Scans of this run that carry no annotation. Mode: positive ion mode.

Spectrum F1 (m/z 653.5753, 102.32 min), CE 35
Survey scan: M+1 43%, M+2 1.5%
strong (>30%): 383.2883 384.3282 389.2408 401.2200
medium (5-30%): 201.0819 215.0193 355.2537 369.3389 635.5739 636.5281

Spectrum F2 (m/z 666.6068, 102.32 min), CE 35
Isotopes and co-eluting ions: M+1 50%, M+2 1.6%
strong (>30%): 649.8007 650.4506
medium (5-30%): 327.1865 406.7660 435.7538 614.4080 618.7139 623.0945 632.4586 651.4533

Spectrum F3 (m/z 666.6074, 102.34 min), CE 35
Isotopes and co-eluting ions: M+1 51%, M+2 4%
strong (>30%): 647.6631 648.6660
medium (5-30%): 488.5495 568.4733 606.4502 617.3300 622.7740 634.8389 635.6276 649.4684

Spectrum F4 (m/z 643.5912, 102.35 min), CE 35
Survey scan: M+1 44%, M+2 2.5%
strong (>30%): 625.5279
medium (5-30%): 301.3327 372.2712 434.1506 474.5513 545.4044 580.4619 582.3785 607.3441 626.4437

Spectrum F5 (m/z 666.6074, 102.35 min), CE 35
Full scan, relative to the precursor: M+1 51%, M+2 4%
strong (>30%): 648.9781 649.7155
medium (5-30%): 371.4238 408.3327 465.4054 567.2485 569.5356 623.5523 635.7295 639.4656

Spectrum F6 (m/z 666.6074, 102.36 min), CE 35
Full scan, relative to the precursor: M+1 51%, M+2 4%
strong (>30%): 649.8635 650.7261
medium (5-30%): 310.3870 390.3990 408.0140 527.5539 561.5515 606.9089 621.6047 622.3615

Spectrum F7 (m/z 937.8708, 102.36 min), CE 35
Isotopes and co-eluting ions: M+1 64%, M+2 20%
strong (>30%): 417.2697 431.3204
medium (5-30%): 433.3502 435.2756 449.1698 625.5755 655.6085 685.6548 861.3795 878.0238

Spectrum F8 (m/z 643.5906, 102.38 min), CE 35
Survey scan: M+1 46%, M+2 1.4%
strong (>30%): 611.8258 625.3806
medium (5-30%): 371.9731 504.1669 583.4633 597.4970 607.7175 612.6227 615.7184 626.5237

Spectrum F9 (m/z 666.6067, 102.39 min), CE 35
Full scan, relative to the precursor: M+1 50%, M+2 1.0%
strong (>30%): 648.7558 649.6566
medium (5-30%): 384.6849 497.7088 547.2514 548.4844 621.4059 623.4738 639.6814 650.3576

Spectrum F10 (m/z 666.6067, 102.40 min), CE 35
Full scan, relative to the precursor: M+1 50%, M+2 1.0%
strong (>30%): 649.8001 650.4886
medium (5-30%): 389.1993 390.4214 407.0076 540.6843 605.4532 622.7711 636.3480 651.6337

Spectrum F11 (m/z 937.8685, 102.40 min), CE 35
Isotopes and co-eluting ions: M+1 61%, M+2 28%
strong (>30%): 417.2631 431.1021
medium (5-30%): 345.2172 385.4293 433.2892 434.8689 625.7100 685.7617 724.1275 919.6532

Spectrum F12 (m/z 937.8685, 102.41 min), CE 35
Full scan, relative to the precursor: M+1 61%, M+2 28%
strong (>30%): 417.2261
medium (5-30%): 418.3043 431.0945 433.0705 434.9939 449.4186 642.9724 668.9713 685.3727 709.4551

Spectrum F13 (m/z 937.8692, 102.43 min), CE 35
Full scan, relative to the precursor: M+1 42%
strong (>30%): 417.2260 431.1090 919.5537
medium (5-30%): 290.9696 415.3659 458.3319 659.5516 685.7543 821.6763 843.5809

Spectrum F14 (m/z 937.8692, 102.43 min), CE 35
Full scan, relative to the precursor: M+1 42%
strong (>30%): 417.2227 431.1718
medium (5-30%): 418.2404 435.1327 449.2609 560.7937 685.6973 709.5819 786.8993 920.3107

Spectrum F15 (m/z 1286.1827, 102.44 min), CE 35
strong (>30%): 678.5760 762.5494 982.7900 1268.3403

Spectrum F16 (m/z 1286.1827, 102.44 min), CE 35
strong (>30%): 520.4793 953.5123 1033.9163 1225.7163 1267.7134
medium (5-30%): 865.2074

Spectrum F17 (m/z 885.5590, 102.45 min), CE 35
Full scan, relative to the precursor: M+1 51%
strong (>30%): 547.3341 607.3798 608.3578
medium (5-30%): 548.3495 606.7258 857.6216 858.8106

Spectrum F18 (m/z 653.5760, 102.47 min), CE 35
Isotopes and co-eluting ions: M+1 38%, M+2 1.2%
strong (>30%): 383.4126 634.9677
medium (5-30%): 201.0346 215.1924 229.1570 333.2197 369.3216 389.2921 401.1189 635.7525

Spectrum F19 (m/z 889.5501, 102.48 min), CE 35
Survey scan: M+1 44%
strong (>30%): 610.5569 611.3565 861.7531
medium (5-30%): 551.5225 609.4143
weak (<5%): 860.7897

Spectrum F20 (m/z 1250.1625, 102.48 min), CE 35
strong (>30%): 995.7505 1233.9213
medium (5-30%): 743.3769 981.7396
weak (<5%): 1013.2573

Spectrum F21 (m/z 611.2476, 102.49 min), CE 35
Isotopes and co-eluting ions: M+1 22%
strong (>30%): 551.3825 583.4052
medium (5-30%): 491.3641 523.3225 550.4953 552.3287 582.5405 584.3893 592.5417 593.4754

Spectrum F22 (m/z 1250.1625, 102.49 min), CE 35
strong (>30%): 981.3019 1233.9365
medium (5-30%): 620.4557 731.4040 981.9189 995.8297 1175.5994 1191.3425 1221.3247
weak (<5%): 444.9283

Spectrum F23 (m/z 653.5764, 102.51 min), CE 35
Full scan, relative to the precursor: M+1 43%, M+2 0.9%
strong (>30%): 201.1276 383.3920 401.2729 634.9667 635.7612
medium (5-30%): 219.0595 355.2529 369.2302 389.2297 406.9712

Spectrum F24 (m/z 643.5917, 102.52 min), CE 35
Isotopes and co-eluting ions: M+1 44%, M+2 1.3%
strong (>30%): 608.4432 613.4288 626.5474
medium (5-30%): 195.1776 267.1001 384.2647 567.3612 577.5396 597.9847 627.2025

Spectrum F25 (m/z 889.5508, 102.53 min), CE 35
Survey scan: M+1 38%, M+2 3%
strong (>30%): 611.4111
medium (5-30%): 551.4589 609.3926 610.3365 861.1376 861.8044

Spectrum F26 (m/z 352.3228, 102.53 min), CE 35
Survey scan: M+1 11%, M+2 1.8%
strong (>30%): 334.8359
medium (5-30%): 123.0575 317.3608
weak (<5%): 226.2395

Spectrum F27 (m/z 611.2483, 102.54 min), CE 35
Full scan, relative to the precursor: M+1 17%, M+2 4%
strong (>30%): 551.3591 583.3978
medium (5-30%): 491.2773 523.3887 550.4731 552.3663 561.2914 582.6107 584.4615 593.4276

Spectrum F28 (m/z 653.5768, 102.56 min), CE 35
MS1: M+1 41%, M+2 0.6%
strong (>30%): 383.3914 401.2945 635.5889
medium (5-30%): 201.1254 215.1194 229.0907 355.3404 369.2672 593.3065 634.7903

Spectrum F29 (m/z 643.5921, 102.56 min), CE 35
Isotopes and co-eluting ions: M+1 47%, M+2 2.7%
strong (>30%): 433.2491 548.2043 574.0157 581.7191 608.5883 612.9578 626.4980
medium (5-30%): 196.7851 545.4050 598.7625

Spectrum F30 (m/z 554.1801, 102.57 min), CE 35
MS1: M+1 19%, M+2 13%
strong (>30%): 535.4835 536.5894
medium (5-30%): 345.1905 388.8896 442.5089 448.5242 486.4748 504.7855 517.5554 523.2497

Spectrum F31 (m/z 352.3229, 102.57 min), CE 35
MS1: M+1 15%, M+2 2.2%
strong (>30%): 335.2477
medium (5-30%): 317.2557

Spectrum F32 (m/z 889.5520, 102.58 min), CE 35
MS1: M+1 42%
strong (>30%): 611.4558 861.7702
medium (5-30%): 549.0239 551.3909 609.3326 610.5266

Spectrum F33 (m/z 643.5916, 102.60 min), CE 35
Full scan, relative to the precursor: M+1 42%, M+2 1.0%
strong (>30%): 327.6557 336.2338 598.2774 613.1303 626.4807 627.5677
medium (5-30%): 333.1904 357.2280 430.2830 595.4900

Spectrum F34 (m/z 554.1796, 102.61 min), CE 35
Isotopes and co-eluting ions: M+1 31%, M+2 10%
strong (>30%): 535.2943 536.4822 537.3782
medium (5-30%): 346.2052 371.0085 401.4703 486.5591 503.2785 504.4160 523.4540

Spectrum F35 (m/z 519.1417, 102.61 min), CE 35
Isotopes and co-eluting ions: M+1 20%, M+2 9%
strong (>30%): 431.1774 433.3209 475.4837 487.5408 491.4849 500.4820 501.4293
medium (5-30%): 179.1053 470.4847 503.2866

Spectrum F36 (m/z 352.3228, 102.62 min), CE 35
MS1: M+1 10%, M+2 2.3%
strong (>30%): 335.2659
medium (5-30%): 317.3384

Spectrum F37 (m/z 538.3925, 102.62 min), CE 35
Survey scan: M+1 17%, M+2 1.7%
strong (>30%): 282.3214 520.2450 521.2061
medium (5-30%): 422.1862 478.4731 489.5845 492.2003 492.8278 506.5711 528.9826

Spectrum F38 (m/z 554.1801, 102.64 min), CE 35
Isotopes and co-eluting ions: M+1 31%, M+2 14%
strong (>30%): 504.4766 535.3643 536.4500
medium (5-30%): 327.2680 370.9536 458.6645 486.4776 508.3383 517.4908 537.4571

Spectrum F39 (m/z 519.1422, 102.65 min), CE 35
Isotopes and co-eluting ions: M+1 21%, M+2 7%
strong (>30%): 268.3302 296.3390 487.3222 500.5248 501.4344
medium (5-30%): 270.9503 294.2855 365.4142 433.2360 447.3077

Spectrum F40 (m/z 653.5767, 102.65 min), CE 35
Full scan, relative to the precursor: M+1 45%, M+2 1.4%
strong (>30%): 383.3595 384.3971 401.2504 636.2085
medium (5-30%): 201.0289 215.0860 333.2985 369.3378 389.3618 402.2083

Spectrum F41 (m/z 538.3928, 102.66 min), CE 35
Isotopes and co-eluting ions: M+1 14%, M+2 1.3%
strong (>30%): 299.2262 300.2927 489.5016 495.6669 507.3525 520.4675 521.5990
medium (5-30%): 467.5662 474.3338 519.4558

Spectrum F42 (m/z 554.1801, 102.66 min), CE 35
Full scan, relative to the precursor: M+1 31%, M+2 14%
strong (>30%): 519.4351 536.5379 537.4719
medium (5-30%): 371.3404 372.1893 465.5035 469.3571 487.5886 505.3618 523.3098

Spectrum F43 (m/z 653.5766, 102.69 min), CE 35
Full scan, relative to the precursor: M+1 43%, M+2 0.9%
strong (>30%): 383.3051 401.2554
medium (5-30%): 215.1082 218.8992 333.3060 355.3997 369.2484 384.2858 389.3165 636.6959

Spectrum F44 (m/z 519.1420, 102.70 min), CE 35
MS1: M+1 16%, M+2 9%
strong (>30%): 271.2427 297.1976 403.2981 433.0197 460.0400 472.2917 500.3843 501.5521
medium (5-30%): 180.0930 463.3823

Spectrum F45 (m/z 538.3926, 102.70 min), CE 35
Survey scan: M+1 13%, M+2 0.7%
strong (>30%): 299.2117 520.5357 521.4275 529.6492
medium (5-30%): 296.2592 298.3716 399.2112 506.4977 507.3831 519.3290

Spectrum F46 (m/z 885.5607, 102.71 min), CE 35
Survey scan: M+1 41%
strong (>30%): 547.3167 607.3259
medium (5-30%): 857.7162

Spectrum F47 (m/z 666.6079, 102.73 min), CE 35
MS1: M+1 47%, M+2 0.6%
strong (>30%): 647.6841 648.7177

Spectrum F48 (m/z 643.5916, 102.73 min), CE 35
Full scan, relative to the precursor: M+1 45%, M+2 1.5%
strong (>30%): 612.1658 625.5026
medium (5-30%): 327.2242 335.2855 439.3121 475.5522 501.5780 557.2513 583.3907 626.3782

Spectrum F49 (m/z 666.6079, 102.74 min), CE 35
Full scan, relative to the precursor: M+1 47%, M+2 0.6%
strong (>30%): 648.7796 649.6144
medium (5-30%): 539.3751 593.4097 614.2607 623.4003 635.5403 648.1309
weak (<5%): 599.4371 639.3147

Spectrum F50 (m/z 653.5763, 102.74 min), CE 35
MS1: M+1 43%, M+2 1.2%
strong (>30%): 383.3021 384.3521 401.2325
medium (5-30%): 201.0879 215.0868 219.0452 341.2910 355.2314 369.2484 389.2624

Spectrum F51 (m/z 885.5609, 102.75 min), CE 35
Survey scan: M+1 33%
strong (>30%): 547.2793 607.2869
medium (5-30%): 857.7601

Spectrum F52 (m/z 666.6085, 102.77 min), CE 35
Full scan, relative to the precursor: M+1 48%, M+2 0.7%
strong (>30%): 647.7390 648.7949
medium (5-30%): 603.5173 617.0487
weak (<5%): 625.7792

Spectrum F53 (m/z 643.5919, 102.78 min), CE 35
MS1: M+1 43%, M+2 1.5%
strong (>30%): 301.3394 433.7026 625.5225 626.4861
medium (5-30%): 285.2952 355.1543 372.1646 585.6805 612.4359 634.5074

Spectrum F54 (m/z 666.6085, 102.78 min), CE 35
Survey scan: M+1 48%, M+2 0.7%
strong (>30%): 648.7750 649.5049
medium (5-30%): 336.3957 373.2337 495.3929 563.2298 600.6568 617.9097 635.1744 650.2734

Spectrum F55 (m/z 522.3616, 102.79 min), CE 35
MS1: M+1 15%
strong (>30%): 270.2930 297.2963 480.7679 504.5259
medium (5-30%): 266.1627 339.3193 447.4741 450.9271 477.4703 495.1767

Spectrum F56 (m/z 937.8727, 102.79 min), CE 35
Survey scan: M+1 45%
strong (>30%): 417.2469
medium (5-30%): 431.0549 435.4623 449.1608 483.5068 773.4352 877.6575 878.5191 919.5018 937.8834

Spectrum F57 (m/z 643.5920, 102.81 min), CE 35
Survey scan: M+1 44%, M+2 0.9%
strong (>30%): 301.1497 327.3505 567.9393 613.7421 625.4111 626.3394
medium (5-30%): 335.3203 371.8746 423.3607 570.5416

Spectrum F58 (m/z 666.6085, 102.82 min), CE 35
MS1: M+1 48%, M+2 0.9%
strong (>30%): 648.7853 649.7776
medium (5-30%): 334.3427 336.3443 492.3279 539.3206 604.4590 607.4201 618.3492 635.7260

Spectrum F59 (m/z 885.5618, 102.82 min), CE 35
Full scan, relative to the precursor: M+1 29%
strong (>30%): 547.4079 607.2933
medium (5-30%): 857.7562

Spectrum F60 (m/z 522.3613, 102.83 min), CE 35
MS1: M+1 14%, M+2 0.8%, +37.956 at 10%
strong (>30%): 270.3321 271.3402 504.4798 512.7793
medium (5-30%): 215.1042 294.0975 434.0848 437.1543 473.1603 503.7646

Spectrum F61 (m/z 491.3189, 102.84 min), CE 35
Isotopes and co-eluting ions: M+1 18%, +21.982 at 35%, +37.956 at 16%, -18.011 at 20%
strong (>30%): 341.3796 445.4707 473.4134
medium (5-30%): 277.2764 319.1355 361.2132 429.6831 447.4343 464.2726 472.6666

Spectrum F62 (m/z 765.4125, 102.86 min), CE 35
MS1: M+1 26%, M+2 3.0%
strong (>30%): 393.2702 521.3782 613.3514 689.5027 747.6438
medium (5-30%): 463.2817 503.4623 537.4370 671.4340 746.6859

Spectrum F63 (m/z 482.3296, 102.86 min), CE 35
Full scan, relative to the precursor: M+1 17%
strong (>30%): 391.2743 433.1289
medium (5-30%): 207.1655 373.2115 437.5186 464.4746 465.3153
weak (<5%): 199.2428 463.6767

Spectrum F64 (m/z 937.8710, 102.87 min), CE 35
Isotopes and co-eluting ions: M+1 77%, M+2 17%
strong (>30%): 417.1971 431.2265
medium (5-30%): 415.2329 425.3903 435.1638 448.9748 658.9713 684.2230 686.4615 725.5988

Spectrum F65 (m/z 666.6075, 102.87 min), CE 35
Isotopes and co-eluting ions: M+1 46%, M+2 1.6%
strong (>30%): 355.0659 481.4965 587.0500 619.4222 623.3177 636.8206 650.1735
medium (5-30%): 310.0968 622.4484 626.6812

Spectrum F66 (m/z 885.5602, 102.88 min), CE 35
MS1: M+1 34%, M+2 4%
strong (>30%): 547.3141 607.3244 608.3680
medium (5-30%): 548.3656 857.7325 858.7111

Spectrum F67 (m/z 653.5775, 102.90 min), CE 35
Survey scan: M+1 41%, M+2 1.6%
strong (>30%): 383.3763 401.2650 635.5576
medium (5-30%): 201.0747 215.0174 333.2268 341.2462 369.3714 389.3456 634.6487

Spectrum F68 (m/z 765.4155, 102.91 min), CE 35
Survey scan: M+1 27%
strong (>30%): 393.3985 613.4306 689.4534
medium (5-30%): 351.3948 365.2732 463.0696 503.4123 521.2935 746.9528 747.5535

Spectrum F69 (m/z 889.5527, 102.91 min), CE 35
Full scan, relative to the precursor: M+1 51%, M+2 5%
strong (>30%): 611.3768 861.7512
medium (5-30%): 551.4738 609.5434 610.5334 860.6188

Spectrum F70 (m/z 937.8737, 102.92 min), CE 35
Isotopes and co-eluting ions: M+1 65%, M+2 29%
strong (>30%): 417.2265 431.1478 435.2797 685.3190
medium (5-30%): 405.4733 739.7456 859.6628 870.8182 918.7946 920.1262

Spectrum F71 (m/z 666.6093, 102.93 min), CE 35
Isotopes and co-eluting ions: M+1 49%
strong (>30%): 605.4832 650.1594 651.1934
medium (5-30%): 311.3807 349.3646 355.0051 526.5751 580.5230 619.3638 625.6577

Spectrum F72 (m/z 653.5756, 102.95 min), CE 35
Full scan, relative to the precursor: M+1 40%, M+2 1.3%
strong (>30%): 383.3456
medium (5-30%): 201.1111 215.0666 333.3061 355.3304 371.3021 389.3338 401.3845 634.9257 635.6867

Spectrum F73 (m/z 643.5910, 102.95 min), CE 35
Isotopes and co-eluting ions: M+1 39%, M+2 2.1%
strong (>30%): 577.1389 608.2777 613.1929 626.4329 627.4152
medium (5-30%): 327.2463 373.2365 381.4682 484.3480 581.3804

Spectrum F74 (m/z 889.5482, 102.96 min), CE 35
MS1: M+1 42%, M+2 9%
strong (>30%): 611.3284
medium (5-30%): 551.3829 609.3198 610.3394 861.1408 861.8412

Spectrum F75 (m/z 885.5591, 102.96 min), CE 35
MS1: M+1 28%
strong (>30%): 547.3506 607.3170 608.4267
medium (5-30%): 548.4415 857.6683 858.7358

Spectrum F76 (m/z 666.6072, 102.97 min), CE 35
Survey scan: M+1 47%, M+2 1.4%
strong (>30%): 622.7197 650.4952 651.2473
medium (5-30%): 355.1100 425.4028 545.3929 587.5020 618.8168 619.5756 623.5568

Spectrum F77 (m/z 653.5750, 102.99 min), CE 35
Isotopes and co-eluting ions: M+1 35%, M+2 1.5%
strong (>30%): 383.3914 401.4438 635.4070
medium (5-30%): 201.0199 215.1143 355.3027 369.2399 389.3215 400.8259 406.8671

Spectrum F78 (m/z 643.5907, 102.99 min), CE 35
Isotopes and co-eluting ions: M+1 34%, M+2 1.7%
strong (>30%): 414.3275 577.1827 585.5207 595.2512 626.5298 627.3913
medium (5-30%): 205.0541 434.2542 478.2693 581.3444

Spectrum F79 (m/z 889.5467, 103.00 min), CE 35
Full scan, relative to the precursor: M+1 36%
strong (>30%): 610.6566 611.4341 861.7490
medium (5-30%): 549.4076 551.4197 608.2233 609.5071

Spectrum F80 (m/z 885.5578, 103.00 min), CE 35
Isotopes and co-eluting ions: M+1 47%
strong (>30%): 547.3251 607.3417 608.4088
medium (5-30%): 548.4337 857.6735 858.8024

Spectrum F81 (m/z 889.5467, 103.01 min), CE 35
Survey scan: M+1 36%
strong (>30%): 611.3437 612.4034 862.7349
medium (5-30%): 551.3735 552.5300 610.3721 861.6511

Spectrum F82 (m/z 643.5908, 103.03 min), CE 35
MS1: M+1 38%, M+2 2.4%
strong (>30%): 626.5039 627.3745
medium (5-30%): 327.3549 365.2936 425.5133 595.4808 598.2261 600.5271 608.2033 617.6120

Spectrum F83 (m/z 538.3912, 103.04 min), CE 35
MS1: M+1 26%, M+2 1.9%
strong (>30%): 281.3013 520.6737
medium (5-30%): 282.3226 477.0798 493.0383 495.4085 502.4606 506.2907 519.7886 522.1658

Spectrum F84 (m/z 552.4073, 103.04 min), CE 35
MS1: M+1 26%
strong (>30%): 475.4733 485.4485 503.3260 533.7371 534.4634
medium (5-30%): 233.1270 331.2441 387.3910 405.3788 457.4364

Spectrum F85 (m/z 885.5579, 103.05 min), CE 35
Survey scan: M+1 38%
strong (>30%): 547.3163 607.2955 608.4471
medium (5-30%): 548.3525 857.6788 858.7059

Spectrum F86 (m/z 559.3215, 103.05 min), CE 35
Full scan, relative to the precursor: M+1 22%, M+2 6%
strong (>30%): 477.3835 509.1450 527.2629 540.6503 541.6132
medium (5-30%): 325.1580 343.3349 487.5032 525.4749 531.6299

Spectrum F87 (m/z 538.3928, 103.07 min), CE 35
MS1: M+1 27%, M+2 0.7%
strong (>30%): 299.3249 520.4081
medium (5-30%): 225.2621 421.4786 425.9545 440.9421 475.5215 483.7073 492.2221 519.5031

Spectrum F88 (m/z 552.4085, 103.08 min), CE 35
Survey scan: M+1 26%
strong (>30%): 475.4534 485.3895 534.2049
medium (5-30%): 279.2143 331.3165 359.4208 377.3170 405.4053 457.4880 503.4666

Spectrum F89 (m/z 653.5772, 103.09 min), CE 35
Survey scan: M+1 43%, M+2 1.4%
strong (>30%): 383.2817 384.3110
medium (5-30%): 201.0921 215.1159 333.3190 355.3050 369.3303 389.2921 401.2850 636.4312

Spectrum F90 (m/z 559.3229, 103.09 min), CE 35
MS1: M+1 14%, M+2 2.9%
strong (>30%): 454.9713 510.3041 527.3287 540.4500 541.4058
medium (5-30%): 190.7905 441.8298 481.1899 501.5275 509.3411

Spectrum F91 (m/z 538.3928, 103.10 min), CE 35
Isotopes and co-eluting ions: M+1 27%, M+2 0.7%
strong (>30%): 520.8005 521.7177
medium (5-30%): 256.9373 296.7122 331.3800 355.4315 478.5221 479.4009 493.5637 498.8214

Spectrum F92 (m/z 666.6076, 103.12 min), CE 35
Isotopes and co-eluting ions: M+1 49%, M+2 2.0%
strong (>30%): 647.6993 648.6150
medium (5-30%): 218.8273 452.6547 520.7454 535.3494 562.3932 606.5829 610.3422 649.3043

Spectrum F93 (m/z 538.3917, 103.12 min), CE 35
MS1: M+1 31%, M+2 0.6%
strong (>30%): 519.8338 520.5388
medium (5-30%): 214.9867 469.3678 478.5024 493.2546 501.1404 503.2991 507.3024 511.4865

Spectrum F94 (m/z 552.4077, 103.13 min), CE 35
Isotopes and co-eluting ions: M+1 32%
strong (>30%): 475.4411 485.4665 503.3690 534.3875
medium (5-30%): 205.1332 233.0804 331.1911 387.3782 457.4482 533.7142

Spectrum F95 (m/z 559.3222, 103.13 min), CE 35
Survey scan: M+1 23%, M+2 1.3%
strong (>30%): 363.1415 371.2521 455.2192 461.4519 501.6638 508.4736 509.2538 523.6573 540.2995 541.3577

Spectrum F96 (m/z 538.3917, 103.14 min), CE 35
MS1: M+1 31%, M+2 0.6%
strong (>30%): 299.3516 520.7493 521.4630
medium (5-30%): 313.2979 437.2824 444.8735 465.0982 477.6742 485.7359 503.8666

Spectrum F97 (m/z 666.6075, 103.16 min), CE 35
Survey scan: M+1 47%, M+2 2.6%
strong (>30%): 617.2994 638.5585 647.8647 648.6539
medium (5-30%): 423.3761 599.3308 602.5361 631.4751 634.7136 649.7090

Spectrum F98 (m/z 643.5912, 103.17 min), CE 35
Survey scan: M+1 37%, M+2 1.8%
strong (>30%): 625.3415
medium (5-30%): 218.1735 389.3378 473.2122 532.8772 565.3494 585.8254 607.2791 608.3319 626.3846

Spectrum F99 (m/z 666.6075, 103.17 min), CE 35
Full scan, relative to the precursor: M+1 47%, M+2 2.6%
strong (>30%): 425.4112 649.1752
medium (5-30%): 445.7358 494.5617 567.4466 608.0636 617.4968 623.7502 639.5449 649.8353

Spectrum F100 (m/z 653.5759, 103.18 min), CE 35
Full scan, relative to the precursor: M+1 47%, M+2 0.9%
strong (>30%): 383.3196
medium (5-30%): 201.0765 215.1428 355.2269 369.3416 371.3642 384.3735 389.2914 401.2238 407.0356

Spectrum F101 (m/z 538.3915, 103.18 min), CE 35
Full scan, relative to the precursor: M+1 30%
strong (>30%): 282.3272 283.2705 439.3483 508.4488 520.8964 521.5696
medium (5-30%): 312.1284 479.4048 493.4317 530.0360

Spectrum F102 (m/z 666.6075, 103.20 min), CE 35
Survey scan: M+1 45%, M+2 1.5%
strong (>30%): 617.3935 648.0254 648.8915
medium (5-30%): 312.1486 356.6613 549.6229 599.4535 603.4083 604.0647 649.6329

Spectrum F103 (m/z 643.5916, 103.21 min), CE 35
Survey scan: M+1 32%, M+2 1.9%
strong (>30%): 625.4226
medium (5-30%): 335.4104 397.1269 434.3572 527.3967 576.2269 580.3346 583.3568 594.3859 626.2479

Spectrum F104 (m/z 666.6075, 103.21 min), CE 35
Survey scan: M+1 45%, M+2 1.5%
strong (>30%): 425.3380 649.5473
medium (5-30%): 322.9996 337.3013 485.2410 563.7399 621.3956 631.5159 635.7027 636.5060

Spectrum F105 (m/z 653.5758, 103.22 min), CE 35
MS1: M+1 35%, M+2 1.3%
strong (>30%): 383.3113 401.2068
medium (5-30%): 201.1129 215.1151 341.3543 355.2906 369.3636 384.3447 389.3669 636.6058

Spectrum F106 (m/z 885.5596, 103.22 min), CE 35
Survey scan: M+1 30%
strong (>30%): 547.3071 607.4774
medium (5-30%): 606.8701 857.6789

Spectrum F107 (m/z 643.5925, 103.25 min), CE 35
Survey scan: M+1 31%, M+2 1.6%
strong (>30%): 403.3734 542.2964 584.5974 594.2560 625.5624
medium (5-30%): 336.4052 372.2272 489.7087 534.4485 616.0948

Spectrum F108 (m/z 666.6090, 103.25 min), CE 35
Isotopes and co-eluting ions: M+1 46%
strong (>30%): 631.5051 649.4692
medium (5-30%): 337.2289 465.5464 505.6970 560.9799 584.1209 618.4113 621.6360 635.4656

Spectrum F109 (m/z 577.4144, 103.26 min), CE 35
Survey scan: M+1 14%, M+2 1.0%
strong (>30%): 397.4316
medium (5-30%): 415.5017 517.3589 559.0283
weak (<5%): 559.7645

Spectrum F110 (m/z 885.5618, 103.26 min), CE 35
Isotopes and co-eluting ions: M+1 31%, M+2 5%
strong (>30%): 547.4042 607.3442
medium (5-30%): 857.7635

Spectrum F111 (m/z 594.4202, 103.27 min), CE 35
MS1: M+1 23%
strong (>30%): 309.3726 485.4388 545.3062 576.0057
medium (5-30%): 257.0800 327.3184 441.3979 457.4939 467.4620 563.3340

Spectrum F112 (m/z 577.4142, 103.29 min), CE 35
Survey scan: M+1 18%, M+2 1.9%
strong (>30%): 397.4600
medium (5-30%): 415.4206 558.6125 559.6077
weak (<5%): 517.3571

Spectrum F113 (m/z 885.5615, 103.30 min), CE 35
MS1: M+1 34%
strong (>30%): 547.3949 607.4331
medium (5-30%): 606.6646 857.7322

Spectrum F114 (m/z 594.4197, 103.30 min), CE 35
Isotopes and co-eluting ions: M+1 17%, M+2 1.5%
strong (>30%): 485.3220
medium (5-30%): 257.0999 327.3163 343.3641 441.4457 467.4130 503.4030 545.4155 575.6360 576.3510

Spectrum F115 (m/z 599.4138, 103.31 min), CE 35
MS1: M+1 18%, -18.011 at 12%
strong (>30%): 221.1559 581.4452
medium (5-30%): 313.1732 371.4197 377.4378 391.3055 405.3369 419.4695 431.2040 568.3751

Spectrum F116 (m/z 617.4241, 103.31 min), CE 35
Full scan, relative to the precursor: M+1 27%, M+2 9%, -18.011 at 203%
strong (>30%): 598.9541 599.5966
medium (5-30%): 273.1792 392.0136 471.4484 555.4236 557.5153 558.4844 559.5330 581.2590

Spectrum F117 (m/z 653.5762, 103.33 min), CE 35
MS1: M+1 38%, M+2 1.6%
strong (>30%): 200.9899 355.3827 383.2891 635.2164
medium (5-30%): 215.0749 333.3137 369.3929 371.3588 389.2999 401.2986

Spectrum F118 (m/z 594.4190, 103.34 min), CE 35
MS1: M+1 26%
strong (>30%): 485.3313 576.1921
medium (5-30%): 309.3630 310.3657 327.3027 457.4458 467.4141 503.5704 545.3122 558.5150

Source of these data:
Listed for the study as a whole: Petroselinum crispum, blank sample
Mass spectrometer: LTQ-FT (Thermo Fisher Scientific)
Run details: organism: Petroselinum crispum; treatment: cultivation shelf grown, 15N labeled; cultivar: Paramount
Data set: LC-MS analysis of parsley
Repository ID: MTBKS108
